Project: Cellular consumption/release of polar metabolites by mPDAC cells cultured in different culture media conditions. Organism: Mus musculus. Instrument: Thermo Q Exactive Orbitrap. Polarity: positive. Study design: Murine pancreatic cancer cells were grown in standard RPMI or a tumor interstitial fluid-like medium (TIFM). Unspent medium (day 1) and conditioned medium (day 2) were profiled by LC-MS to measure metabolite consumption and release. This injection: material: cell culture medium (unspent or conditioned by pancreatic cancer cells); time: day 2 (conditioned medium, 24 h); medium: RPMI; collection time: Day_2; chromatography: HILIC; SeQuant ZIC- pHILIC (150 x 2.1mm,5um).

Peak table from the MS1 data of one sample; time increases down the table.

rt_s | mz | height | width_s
646 | 195.079 | 7.1e4 | 16
646 | 503.163 | 5.7e4 | 10
647 | 300.188 | 6.8e5 | 13
647 | 321.151 | 4.9e5 | 13
647 | 283.154 | 2.9e5 | 14
647 | 182.085 | 2.1e5 | 17
647 | 245.114 | 2.0e5 | 13
647 | 112.087 | 9.8e4 | 63
647 | 317.167 | 9.2e4 | 12
647 | 151.087 | 7.7e4 | 26
647 | 166.065 | 6.0e4 | 24
647 | 131.091 | 5.6e4 | 14
647 | 668.612 | 5.1e4 | 10
648 | 255.047 | 2.7e5 | 14
648 | 178.092 | 2.7e5 | 14
648 | 146.027 | 1.7e5 | 12
648 | 237.137 | 1.3e5 | 14
648 | 92.071 | 8.9e4 | 36
648 | 299.136 | 8.9e4 | 17
648 | 235.072 | 8.8e4 | 8
648 | 197.042 | 7.6e4 | 12
648 | 303.140 | 7.2e4 | 11
648 | 254.144 | 6.7e4 | 10
648 | 405.200 | 6.6e4 | 22
648 | 203.053 | 6.1e4 | 23
648 | 326.197 | 6.1e4 | 11
648 | 250.889 | 5.8e4 | 29
648 | 344.229 | 5.7e4 | 19
648 | 680.480 | 5.5e4 | 6
648 | 500.891 | 5.4e4 | 13
649 | 642.173 | 1.6e5 | 11
649 | 114.161 | 1.6e5 | 13
649 | 647.128 | 1.3e5 | 10
649 | 320.035 | 1.2e5 | 14
649 | 305.147 | 9.4e4 | 19
649 | 322.911 | 9.1e4 | 18
649 | 669.110 | 8.0e4 | 10
649 | 318.301 | 5.6e4 | 12
649 | 342.203 | 4.8e4 | 22
651 | 285.169 | 4.7e5 | 12
651 | 298.053 | 2.9e5 | 18
651 | 105.104 | 2.6e5 | 18
651 | 625.146 | 1.3e5 | 13
651 | 191.141 | 1.0e5 | 17
651 | 96.096 | 7.2e4 | 11
651 | 351.152 | 6.3e4 | 17
651 | 159.478 | 5.6e4 | 23
651 | 186.107 | 4.6e4 | 20
652 | 109.124 | 4.7e5 | 18
652 | 261.122 | 4.1e5 | 28
652 | 205.082 | 8.6e4 | 11
652 | 662.512 | 7.3e4 | 26
652 | 173.117 | 6.5e4 | 6
652 | 259.191 | 5.2e4 | 56
652 | 416.216 | 4.7e4 | 13
653 | 128.954 | 3.4e5 | 22
653 | 400.888 | 1.6e5 | 18
653 | 638.162 | 1.0e5 | 11
653 | 113.152 | 9.3e4 | 10
653 | 226.108 | 5.4e4 | 16
653 | 350.414 | 5.3e4 | 10
653 | 86.097 | 5.0e4 | 22
653 | 360.325 | 4.9e4 | 17
653 | 276.145 | 4.9e4 | 22
654 | 112.157 | 3.3e5 | 14
654 | 113.160 | 2.6e5 | 14
654 | 113.174 | 6.8e4 | 14
654 | 113.155 | 4.9e4 | 5
654 | 198.124 | 4.5e4 | 7
654 | 256.175 | 4.4e4 | 14
655 | 335.157 | 1.4e5 | 31
655 | 159.536 | 1.0e5 | 22
655 | 104.067 | 7.5e4 | 18
655 | 100.076 | 6.0e4 | 24
655 | 113.170 | 5.0e4 | 10
655 | 168.947 | 4.7e4 | 14
655 | 188.481 | 4.6e4 | 7
657 | 122.071 | 5.8e5 | 11
657 | 263.136 | 3.1e5 | 14
657 | 213.124 | 7.0e4 | 26
657 | 160.181 | 6.5e4 | 12
657 | 865.300 | 5.0e4 | 14
657 | 137.984 | 4.5e4 | 6
658 | 286.153 | 3.8e5 | 20
658 | 365.106 | 2.1e5 | 20
658 | 123.041 | 9.7e4 | 40
658 | 275.174 | 9.0e4 | 22
658 | 159.595 | 6.4e4 | 22
658 | 523.460 | 6.0e4 | 17
658 | 662.498 | 5.8e4 | 7
658 | 394.353 | 5.5e4 | 22
658 | 388.343 | 4.8e4 | 10
658 | 141.066 | 4.7e4 | 7
659 | 310.152 | 4.4e5 | 11
659 | 377.146 | 2.5e5 | 28
659 | 240.128 | 2.4e5 | 16
659 | 300.109 | 1.2e5 | 13
659 | 332.134 | 9.0e4 | 12
659 | 299.115 | 7.6e4 | 12
659 | 151.097 | 7.3e4 | 44
659 | 553.917 | 6.0e4 | 6
659 | 168.077 | 5.0e4 | 19
659 | 680.480 | 4.9e4 | 44
660 | 318.199 | 1.6e5 | 13
660 | 324.219 | 1.4e5 | 10
660 | 360.151 | 9.2e4 | 25
660 | 265.098 | 7.7e4 | 13
660 | 209.178 | 7.2e4 | 22
660 | 79.990 | 6.6e4 | 26
660 | 280.984 | 5.7e4 | 8
660 | 262.125 | 5.6e4 | 11
660 | 136.097 | 5.3e4 | 51
660 | 309.149 | 5.0e4 | 11
660 | 74.024 | 5.0e4 | 8
660 | 236.114 | 4.3e4 | 18
661 | 306.978 | 2.9e5 | 11
661 | 278.988 | 2.6e5 | 10
661 | 139.098 | 2.2e5 | 47
661 | 271.182 | 1.6e5 | 11
661 | 262.152 | 8.4e4 | 8
661 | 235.081 | 7.4e4 | 11
661 | 102.128 | 6.6e4 | 30
661 | 307.162 | 6.5e4 | 16
661 | 180.075 | 6.0e4 | 7
661 | 647.460 | 5.6e4 | 11
661 | 344.245 | 5.5e4 | 10
661 | 341.987 | 5.2e4 | 10
661 | 200.103 | 5.1e4 | 13
661 | 547.003 | 4.4e4 | 6
663 | 284.996 | 6.7e5 | 11
663 | 271.028 | 3.6e5 | 11
663 | 189.135 | 1.6e5 | 23
663 | 175.120 | 1.4e5 | 30
663 | 241.019 | 1.1e5 | 8
663 | 312.179 | 8.4e4 | 7
663 | 120.012 | 8.2e4 | 14
663 | 250.052 | 8.0e4 | 11
663 | 286.992 | 7.1e4 | 8
663 | 213.160 | 6.5e4 | 66
663 | 304.028 | 6.4e4 | 6
663 | 320.005 | 5.2e4 | 10
663 | 360.180 | 4.8e4 | 8
663 | 169.098 | 4.8e4 | 102
663 | 227.140 | 4.7e4 | 14
663 | 289.140 | 4.5e4 | 39
663 | 503.038 | 4.4e4 | 6
664 | 481.056 | 1.3e5 | 8
664 | 525.021 | 1.3e5 | 8
664 | 283.123 | 1.1e5 | 52
664 | 638.150 | 7.6e4 | 13
664 | 319.009 | 5.7e4 | 6
664 | 277.096 | 4.6e4 | 8
664 | 346.970 | 4.3e4 | 10
665 | 240.168 | 4.1e5 | 7
665 | 232.141 | 3.8e5 | 7
665 | 314.215 | 2.1e5 | 8
665 | 303.178 | 1.8e5 | 10
665 | 271.190 | 1.1e5 | 8
665 | 163.098 | 9.6e4 | 28
665 | 151.984 | 8.2e4 | 12
665 | 306.188 | 8.0e4 | 12
665 | 140.082 | 7.9e4 | 36
665 | 195.155 | 7.8e4 | 23
665 | 318.080 | 6.4e4 | 6
665 | 131.082 | 6.3e4 | 24
665 | 212.161 | 6.1e4 | 7
665 | 452.120 | 5.2e4 | 10
665 | 293.010 | 5.0e4 | 10
665 | 174.113 | 4.6e4 | 46
666 | 288.177 | 5.4e5 | 11
666 | 251.042 | 1.4e5 | 12
666 | 299.196 | 1.2e5 | 8
666 | 349.213 | 1.1e5 | 6
666 | 122.027 | 1.0e5 | 57
666 | 349.055 | 7.1e4 | 13
666 | 277.152 | 6.7e4 | 13
666 | 248.043 | 5.8e4 | 8
666 | 335.048 | 5.4e4 | 7
666 | 101.116 | 4.9e4 | 23
666 | 171.138 | 4.5e4 | 27
667 | 243.120 | 3.0e5 | 7
667 | 136.043 | 2.2e5 | 37
667 | 212.106 | 1.3e5 | 13
667 | 302.148 | 9.8e4 | 20
667 | 238.059 | 7.5e4 | 11
667 | 220.926 | 6.4e4 | 5
667 | 287.193 | 6.1e4 | 6
667 | 229.119 | 4.3e4 | 31
667 | 137.046 | 4.3e4 | 7
669 | 235.093 | 2.1e5 | 6
669 | 306.132 | 2.0e5 | 6
669 | 271.134 | 1.3e5 | 18
669 | 372.191 | 1.2e5 | 34
669 | 164.931 | 9.3e4 | 5
669 | 424.046 | 7.6e4 | 10
669 | 438.380 | 6.8e4 | 21
670 | 262.908 | 9.3e4 | 6
670 | 260.077 | 9.2e4 | 8
670 | 403.085 | 7.9e4 | 12
670 | 212.085 | 7.8e4 | 12
670 | 262.104 | 6.0e4 | 7
670 | 295.114 | 5.6e4 | 7
670 | 288.121 | 5.0e4 | 7
670 | 318.125 | 4.6e4 | 7
671 | 224.129 | 5.4e4 | 38
672 | 338.903 | 9.9e4 | 27
673 | 278.910 | 5.2e4 | 23
675 | 239.150 | 4.6e4 | 19
676 | 278.064 | 6.5e4 | 13
676 | 414.885 | 5.9e4 | 23
676 | 169.061 | 4.9e4 | 12
676 | 573.821 | 4.9e4 | 15
676 | 534.857 | 4.3e4 | 18
677 | 416.861 | 3.0e5 | 11
677 | 438.843 | 2.8e5 | 13
677 | 531.865 | 1.2e5 | 11
677 | 460.825 | 7.6e4 | 12
677 | 676.753 | 6.6e4 | 15
677 | 514.839 | 4.8e4 | 9
678 | 433.888 | 2.5e5 | 11
678 | 336.895 | 2.2e5 | 13
678 | 557.861 | 6.2e4 | 16
678 | 536.821 | 6.0e4 | 13
679 | 353.921 | 2.0e5 | 13
679 | 358.877 | 1.9e5 | 19
679 | 629.841 | 8.7e4 | 11
679 | 414.898 | 5.8e4 | 11
679 | 400.902 | 5.7e4 | 11
679 | 671.798 | 5.3e4 | 12
679 | 256.929 | 5.0e4 | 22
681 | 634.797 | 5.0e4 | 16
681 | 540.835 | 4.6e4 | 15
681 | 229.095 | 4.5e4 | 11
682 | 252.081 | 1.1e5 | 13
684 | 232.095 | 4.3e4 | 13
686 | 218.125 | 4.9e5 | 13
687 | 471.220 | 1.9e5 | 18
687 | 478.836 | 1.3e5 | 18
687 | 436.880 | 7.9e4 | 21
687 | 237.088 | 7.5e4 | 18
687 | 192.066 | 4.3e4 | 18
688 | 380.859 | 1.2e5 | 21
688 | 213.088 | 5.8e4 | 31
689 | 240.926 | 1.5e5 | 46
690 | 247.141 | 4.7e5 | 17
690 | 198.098 | 1.3e5 | 13
692 | 244.080 | 3.1e5 | 12
693 | 203.053 | 2.7e5 | 12
694 | 272.126 | 2.6e5 | 11
694 | 295.151 | 6.0e4 | 29
694 | 318.125 | 5.5e4 | 11
694 | 264.160 | 4.4e4 | 27
695 | 293.146 | 1.9e5 | 13
695 | 262.908 | 1.4e5 | 53
695 | 176.104 | 4.3e4 | 6
696 | 458.862 | 6.5e4 | 22
696 | 213.094 | 4.7e4 | 19
696 | 141.066 | 4.7e4 | 27
696 | 440.386 | 4.3e4 | 32
698 | 337.230 | 1.9e5 | 16
698 | 337.107 | 1.4e5 | 12
698 | 247.104 | 1.1e5 | 12
698 | 349.213 | 8.0e4 | 24
698 | 360.885 | 6.3e4 | 17
698 | 228.124 | 6.0e4 | 63
699 | 337.156 | 5.4e5 | 17
699 | 140.156 | 2.2e5 | 22
699 | 159.537 | 1.3e5 | 17
699 | 161.097 | 8.4e4 | 39
699 | 548.261 | 7.8e4 | 13
699 | 523.468 | 6.2e4 | 12
699 | 182.082 | 5.2e4 | 52
700 | 187.120 | 1.0e5 | 14
700 | 301.151 | 1.0e5 | 14
700 | 257.162 | 8.5e4 | 16
700 | 362.173 | 8.0e4 | 18
700 | 70.066 | 7.5e4 | 14
700 | 392.289 | 6.2e4 | 16
700 | 104.074 | 6.1e4 | 13
700 | 350.414 | 5.5e4 | 18
700 | 257.107 | 4.9e4 | 7
700 | 275.278 | 4.8e4 | 24
700 | 243.135 | 4.4e4 | 18
700 | 168.776 | 4.4e4 | 17
701 | 337.145 | 3.0e5 | 16
701 | 337.206 | 1.9e5 | 14
701 | 638.146 | 1.0e5 | 10
701 | 183.171 | 9.1e4 | 12
701 | 260.114 | 8.8e4 | 25
701 | 521.113 | 8.3e4 | 12
701 | 159.596 | 7.5e4 | 11
701 | 523.458 | 6.5e4 | 26
701 | 753.793 | 5.4e4 | 16
701 | 245.195 | 5.4e4 | 25
701 | 190.050 | 4.5e4 | 16
701 | 192.272 | 4.4e4 | 23
701 | 232.649 | 4.4e4 | 29
701 | 479.114 | 4.3e4 | 17
701 | 264.963 | 4.3e4 | 13
702 | 84.292 | 4.6e5 | 18
702 | 440.150 | 3.0e5 | 16
702 | 363.169 | 2.6e5 | 13
702 | 359.155 | 2.2e5 | 17
702 | 70.064 | 8.7e4 | 18
702 | 865.321 | 7.6e4 | 23
702 | 246.134 | 6.8e4 | 11
702 | 84.543 | 5.7e4 | 14
702 | 301.950 | 5.6e4 | 17
702 | 256.782 | 5.6e4 | 19
702 | 237.907 | 5.2e4 | 12
702 | 224.292 | 5.2e4 | 6
702 | 222.118 | 5.0e4 | 17
702 | 482.406 | 4.5e4 | 28
704 | 519.124 | 4.4e5 | 18
704 | 142.948 | 3.0e5 | 71
704 | 457.132 | 2.2e5 | 13
704 | 415.150 | 2.0e5 | 18
704 | 159.539 | 1.3e5 | 7
704 | 130.098 | 1.3e5 | 58
704 | 424.051 | 1.1e5 | 10
704 | 173.117 | 1.0e5 | 14
704 | 597.102 | 9.5e4 | 17
704 | 300.893 | 8.8e4 | 41
704 | 335.052 | 8.1e4 | 10
704 | 198.113 | 7.6e4 | 155
704 | 350.419 | 6.5e4 | 7
704 | 216.124 | 6.0e4 | 29
704 | 180.102 | 5.4e4 | 40
704 | 92.482 | 5.2e4 | 23
704 | 318.301 | 5.1e4 | 36
704 | 143.130 | 5.0e4 | 11
704 | 379.128 | 4.8e4 | 7
704 | 159.480 | 4.8e4 | 26
704 | 168.066 | 4.6e4 | 77
704 | 128.709 | 4.6e4 | 19
704 | 506.439 | 4.4e4 | 6
704 | 136.105 | 4.4e4 | 16
704 | 411.562 | 4.4e4 | 18
705 | 317.147 | 8.4e4 | 8
705 | 212.085 | 8.2e4 | 59
705 | 188.467 | 5.7e4 | 6
705 | 294.446 | 5.6e4 | 23
705 | 250.888 | 5.5e4 | 20
705 | 424.001 | 5.3e4 | 36
705 | 154.087 | 5.0e4 | 50
705 | 159.477 | 4.8e4 | 18
705 | 144.157 | 4.7e4 | 16
705 | 221.040 | 4.6e4 | 14
705 | 186.113 | 4.6e4 | 14
705 | 216.327 | 4.6e4 | 34
705 | 205.905 | 4.5e4 | 8
706 | 335.157 | 2.7e5 | 22
706 | 337.114 | 1.7e5 | 14
706 | 518.128 | 1.3e5 | 13
706 | 337.139 | 1.2e5 | 18
706 | 337.259 | 8.4e4 | 10
706 | 599.140 | 6.8e4 | 13
706 | 123.056 | 6.6e4 | 112
706 | 340.885 | 6.4e4 | 46
706 | 341.050 | 5.8e4 | 13
706 | 211.170 | 4.4e4 | 16
707 | 301.164 | 2.1e5 | 11
707 | 175.145 | 9.4e4 | 13
707 | 213.160 | 6.9e4 | 23
707 | 353.167 | 6.7e4 | 24
707 | 365.167 | 6.6e4 | 13
707 | 156.139 | 5.7e4 | 7
707 | 100.087 | 5.4e4 | 31
707 | 662.515 | 4.9e4 | 23
707 | 318.125 | 4.8e4 | 16
707 | 122.082 | 4.3e4 | 61
708 | 375.940 | 6.1e4 | 47
708 | 420.851 | 4.6e4 | 18
710 | 162.113 | 4.6e4 | 40
711 | 331.155 | 6.0e4 | 12
711 | 173.093 | 4.9e4 | 53
712 | 138.055 | 1.6e5 | 13
712 | 141.079 | 9.6e4 | 58
712 | 78.046 | 5.8e4 | 7
713 | 189.124 | 5.0e4 | 45
714 | 138.059 | 2.1e5 | 40
714 | 449.078 | 1.1e5 | 12
714 | 608.239 | 9.3e4 | 13
714 | 404.866 | 6.7e4 | 39
714 | 142.087 | 6.1e4 | 28
714 | 167.082 | 4.5e4 | 74
716 | 300.109 | 2.6e5 | 13
716 | 380.895 | 6.6e4 | 33
716 | 261.953 | 6.2e4 | 45
717 | 427.096 | 5.5e5 | 13
717 | 220.926 | 1.1e5 | 60
717 | 157.074 | 4.7e4 | 52
718 | 161.096 | 6.6e4 | 12
718 | 103.087 | 6.5e4 | 92
718 | 212.106 | 6.0e4 | 6
718 | 104.067 | 5.8e4 | 17
718 | 213.095 | 4.9e4 | 13
719 | 211.178 | 3.5e5 | 15
720 | 638.145 | 5.2e4 | 12
722 | 277.104 | 8.1e4 | 11
